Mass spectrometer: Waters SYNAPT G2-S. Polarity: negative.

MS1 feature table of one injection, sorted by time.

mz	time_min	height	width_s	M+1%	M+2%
705.554	12.79	2.7e2	6	-	-
621.418	12.81	6.0e2	14	-	-
780.584	12.81	5.9e2	37	-	-
770.570	12.81	4.5e2	16	-	-
497.323	12.81	4.4e2	14	-	-
777.531	12.81	4.2e2	21	-	-
718.532	12.81	3.9e2	31	-	-
829.488	12.81	3.0e2	13	-	-
767.475	12.81	2.9e2	5	-	-
731.578	12.81	2.6e2	12	-	-
554.310	12.81	2.6e2	24	-	-
736.489	12.81	2.4e2	12	-	-
770.520	12.84	1.5e3	16	-	-
824.534	12.84	8.6e2	8	-	-
769.545	12.84	7.8e2	11	-	-
792.535	12.84	7.5e2	8	-	-
762.494	12.84	4.5e2	8	-	-
705.501	12.84	4.2e2	19	-	-
712.491	12.84	3.8e2	15	-	-
776.517	12.84	3.8e2	14	-	-
743.485	12.84	3.5e2	25	-	-
839.502	12.84	3.5e2	12	-	-
751.514	12.84	3.4e2	18	-	-
235.102	12.84	3.2e2	8	-	-
321.211	12.84	3.0e2	23	-	-
770.484	12.84	2.3e2	10	-	-
524.278	12.84	2.2e2	12	-	-
771.519	12.86	1.3e3	20	-	-
787.520	12.86	6.9e2	26	-	-
623.498	12.86	6.1e2	11	-	-
622.422	12.86	4.0e2	10	-	-
749.490	12.86	2.5e2	8	-	-
793.526	12.86	2.3e2	6	-	-
495.313	12.87	1.4e3	10	34	-
792.551	12.87	5.8e2	27	-	-
602.442	12.87	5.3e2	14	-	-
818.562	12.87	4.6e2	10	-	-
767.540	12.87	4.0e2	21	-	-
765.526	12.87	3.7e2	14	-	-
767.484	12.87	3.4e2	11	-	-
821.530	12.87	2.6e2	11	-	-
84.939	12.87	2.4e2	26	-	-
308.199	12.87	2.4e2	5	-	-
791.527	12.89	1.0e3	11	-	-
481.297	12.89	5.0e2	8	-	-
690.518	12.89	4.5e2	5	-	-
507.478	12.89	4.4e2	9	-	-
656.515	12.89	4.3e2	11	-	-
381.372	12.91	1.0e3	11	33	-
809.541	12.91	5.4e2	14	-	-
575.456	12.91	3.6e2	31	-	-
663.443	12.91	2.5e2	9	-	-
751.535	12.91	2.2e2	5	-	-
409.368	12.93	1.2e3	7	-	-
427.379	12.93	1.1e3	11	-	-
629.514	12.93	7.9e2	13	63	-
751.441	12.93	4.5e2	10	-	-
750.516	12.93	4.1e2	17	-	-
840.446	12.93	3.5e2	45	66	-
668.456	12.93	3.4e2	7	-	-
783.512	12.93	2.3e2	10	-	-
775.541	12.94	9.1e2	13	-	-
409.331	12.94	8.3e2	11	-	-
1036.948	12.94	7.3e2	9	66	-
263.131	12.94	5.1e2	23	-	-
766.537	12.94	3.0e2	6	-	-
716.489	12.96	5.3e2	16	-	-
801.560	12.96	4.1e2	8	-	-
671.461	12.96	3.7e2	7	-	-
790.543	12.96	3.4e2	15	-	-
782.533	12.96	3.3e2	9	-	-
509.289	12.96	2.5e2	8	-	-
774.540	12.98	8.0e2	15	-	-
652.422	12.98	5.9e2	8	52	-
1065.979	12.98	5.6e2	11	33	-
1064.975	12.98	5.1e2	12	-	-
428.382	12.98	4.3e2	8	-	-
275.168	12.98	3.8e2	3	-	-
839.492	12.98	3.6e2	12	-	-
785.527	12.98	2.5e2	18	-	-
767.449	12.99	6.7e2	15	67	-
481.283	12.99	6.3e2	7	-	-
832.611	12.99	3.5e2	12	-	-
598.504	12.99	3.3e2	9	-	-
807.409	12.99	3.1e2	14	-	-
341.004	12.99	3.0e2	17	-	-
793.546	12.99	2.9e2	17	-	-
778.547	12.99	2.3e2	6	-	-
652.387	13.02	1.5e3	10	62	-
403.357	13.02	1.3e3	6	25	-
552.498	13.02	8.6e2	10	35	-
465.266	13.02	7.0e2	7	-	-
787.541	13.02	6.8e2	21	-	-
729.440	13.02	4.9e2	14	-	-
813.479	13.02	4.2e2	9	-	-
451.340	13.02	3.7e2	7	-	-
841.502	13.02	2.9e2	16	-	-
878.497	13.02	2.7e2	23	-	-
1038.960	13.04	1.0e3	12	71	-
739.515	13.04	6.1e2	8	-	-
